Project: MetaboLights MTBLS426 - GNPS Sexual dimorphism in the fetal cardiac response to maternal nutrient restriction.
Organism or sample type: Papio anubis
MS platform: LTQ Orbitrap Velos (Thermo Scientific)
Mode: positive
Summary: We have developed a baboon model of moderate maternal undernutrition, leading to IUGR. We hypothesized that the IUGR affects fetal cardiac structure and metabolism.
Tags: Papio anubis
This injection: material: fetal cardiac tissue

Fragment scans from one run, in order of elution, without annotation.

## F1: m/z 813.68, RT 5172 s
183.995: 100
673.671: 12
753.841: 6
754.719: 18
755.639: 21
770.353: 6
771.707: 14
795.810: 33
796.794: 6

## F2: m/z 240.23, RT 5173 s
86.115: 18
109.030: 11
117.015: 7
123.099: 6
134.050: 12
150.166: 7
155.083: 19
164.171: 8
169.106: 6
180.129: 26
181.059: 100
181.977: 94
194.201: 16
196.191: 11
210.085: 8
212.190: 12
222.188: 74
223.164: 28

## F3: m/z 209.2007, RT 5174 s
71.043: 7
99.032: 5
100.094: 18
111.122: 4
121.107: 5
123.027: 6
124.989: 8
126.042: 19
135.048: 13
149.117: 100
153.111: 46
163.185: 36
165.194: 20
166.962: 63
167.999: 22
191.047: 100
191.945: 4

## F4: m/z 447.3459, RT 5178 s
85.044: 24
99.059: 18
141.051: 81
148.990: 8
287.839: 5
289.175: 100
307.251: 40

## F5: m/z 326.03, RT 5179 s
150.919: 9
153.002: 6
156.161: 4
166.011: 4
184.181: 5
227.858: 5
231.147: 9
248.301: 7
249.293: 8
251.172: 5
252.295: 11
263.255: 9
266.019: 100
267.084: 45
268.121: 7
280.191: 10
289.313: 20
291.297: 8
298.173: 8
307.222: 12
308.354: 74
309.281: 36

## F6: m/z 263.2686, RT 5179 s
132.138: 100
205.006: 9
220.975: 9
222.977: 38

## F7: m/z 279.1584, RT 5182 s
91.050: 35
95.085: 45
95.940: 36
121.101: 49
122.972: 39
149.023: 100
191.853: 43
199.786: 39
201.047: 74
222.110: 39
261.057: 64

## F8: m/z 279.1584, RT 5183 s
137.045: 5
149.055: 31
151.089: 6
163.214: 5
166.984: 65
179.162: 8
195.198: 5
204.072: 10
205.066: 100
219.257: 15
225.269: 5
233.206: 15
235.268: 4
261.191: 48

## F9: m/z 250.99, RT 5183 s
223.977: 17
241.987: 90
250.988: 100

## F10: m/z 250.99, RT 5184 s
83.084: 10
87.105: 11
108.062: 12
123.097: 11
137.143: 34
147.130: 5
158.996: 23
165.041: 11
175.089: 34
187.131: 7
191.216: 27
195.153: 18
205.236: 22
209.154: 52
215.176: 48
216.266: 6
223.194: 59
227.038: 5
233.279: 100
234.252: 7

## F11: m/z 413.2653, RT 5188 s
170.988: 5
189.082: 4
301.213: 100
302.184: 7
353.213: 6
395.387: 10

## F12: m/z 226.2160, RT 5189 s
58.010: 6
94.000: 7
100.104: 29
121.144: 5
140.093: 14
142.161: 5
148.060: 6
154.106: 12
155.089: 23
156.188: 21
166.078: 98
180.162: 4
181.085: 27
182.905: 18
184.971: 9
192.241: 8
208.192: 100
210.100: 12

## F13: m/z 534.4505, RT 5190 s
306.201: 9
310.352: 14
388.359: 11
429.174: 9
432.650: 9
449.175: 18
452.520: 21
453.173: 27
458.466: 10
459.314: 11
467.244: 9
474.430: 66
475.216: 31
476.332: 40
490.543: 9
491.670: 15
492.396: 27
493.234: 14
499.554: 19
516.536: 100
517.417: 60
525.874: 24

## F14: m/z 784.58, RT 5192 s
183.997: 100
579.725: 4
601.700: 21
602.725: 7
643.773: 5
724.697: 13
725.642: 91
726.645: 13
741.814: 4
767.228: 8
767.939: 7

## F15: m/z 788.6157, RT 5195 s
183.981: 100
185.081: 5
647.708: 4
729.593: 33
730.650: 4
770.817: 9
771.759: 5

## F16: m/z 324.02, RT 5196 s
222.976: 19
264.003: 46
264.987: 100

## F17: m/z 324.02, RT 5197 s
142.914: 7
173.195: 11
180.060: 12
186.073: 8
202.107: 13
219.946: 7
225.005: 8
227.259: 7
236.179: 9
240.252: 8
253.070: 8
264.077: 100
265.053: 22
266.097: 11
267.132: 26
280.327: 9
282.144: 12
289.311: 13
296.299: 13
305.245: 42
306.328: 47
307.209: 20

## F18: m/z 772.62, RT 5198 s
183.992: 100
221.176: 5
504.438: 13
508.806: 5
629.618: 4
631.162: 6
631.794: 23
649.743: 10
713.833: 8
729.610: 34
730.727: 9
753.961: 4
754.852: 11
755.851: 18

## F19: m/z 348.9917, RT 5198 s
115.018: 58
149.163: 67
207.957: 62
223.943: 55
233.067: 61
288.981: 100
305.720: 55

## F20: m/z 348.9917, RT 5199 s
123.167: 8
156.193: 9
163.214: 16
179.151: 6
189.013: 8
195.186: 34
231.988: 14
261.157: 13
279.151: 9
287.267: 10
289.185: 27
291.130: 9
295.725: 18
303.282: 40
306.284: 6
307.216: 41
313.341: 7
314.680: 8
321.296: 45
330.684: 17
331.409: 100
340.385: 9

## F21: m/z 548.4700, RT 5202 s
168.209: 8
268.272: 8
270.286: 12
306.257: 18
341.357: 11
348.331: 10
361.292: 9
390.186: 10
418.337: 13
463.221: 11
471.372: 19
475.426: 84
483.797: 8
485.324: 16
488.453: 24
489.398: 31
490.387: 17
507.203: 9
530.474: 100
531.486: 95
539.896: 59
540.558: 23

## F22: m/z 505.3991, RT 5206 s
191.189: 6
319.314: 6
354.437: 7
371.299: 7
389.311: 10
391.375: 7
403.292: 7
417.422: 12
420.496: 6
421.304: 7
423.310: 8
431.327: 9
437.141: 6
445.329: 30
446.381: 11
447.323: 36
462.331: 10
477.395: 7
487.451: 100
488.438: 32
489.270: 9
496.811: 21

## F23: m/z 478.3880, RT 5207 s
216.137: 6
320.392: 7
327.244: 6
339.366: 6
349.387: 7
378.363: 11
391.393: 11
392.213: 7
393.219: 14
394.313: 9
405.381: 7
406.269: 5
410.385: 6
418.363: 21
419.245: 17
421.324: 9
433.149: 22
448.768: 11
450.367: 9
460.544: 100
461.462: 76
469.313: 7

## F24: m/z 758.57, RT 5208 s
183.984: 100
698.694: 4
699.663: 6
740.743: 4

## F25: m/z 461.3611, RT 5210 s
85.014: 55
99.101: 54
113.066: 7
141.123: 77
149.041: 17
155.190: 65
255.229: 9
289.088: 100
303.120: 100
307.082: 50
321.236: 42
323.307: 8
354.432: 8
376.990: 7
387.381: 7
401.270: 21
403.321: 34
417.476: 8
419.480: 19
420.269: 10
443.374: 64
453.079: 9

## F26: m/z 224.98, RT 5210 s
108.904: 1
138.000: 2
162.000: 1
164.922: 1
166.957: 12
179.027: 4
183.113: 1
196.966: 2
197.081: 1
207.975: 1
224.979: 100

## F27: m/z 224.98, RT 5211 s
97.094: 12
109.086: 14
123.146: 13
156.053: 5
165.102: 17
166.977: 11
179.058: 80
182.081: 6
183.118: 15
184.012: 26
189.207: 33
196.919: 16
201.967: 9
207.171: 100

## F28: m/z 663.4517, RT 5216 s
439.202: 14
495.265: 100
551.327: 74
607.390: 19

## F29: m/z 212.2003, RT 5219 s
58.085: 17
72.032: 100
86.035: 52
100.132: 7
119.996: 7
128.050: 32
139.041: 10
142.166: 9
152.177: 45
155.182: 14
166.162: 16
170.164: 45
176.191: 37
181.053: 7
194.104: 57
195.201: 54

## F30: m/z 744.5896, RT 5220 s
184.018: 100
480.466: 4
504.483: 7
603.653: 80
659.520: 7
726.868: 7
727.707: 11
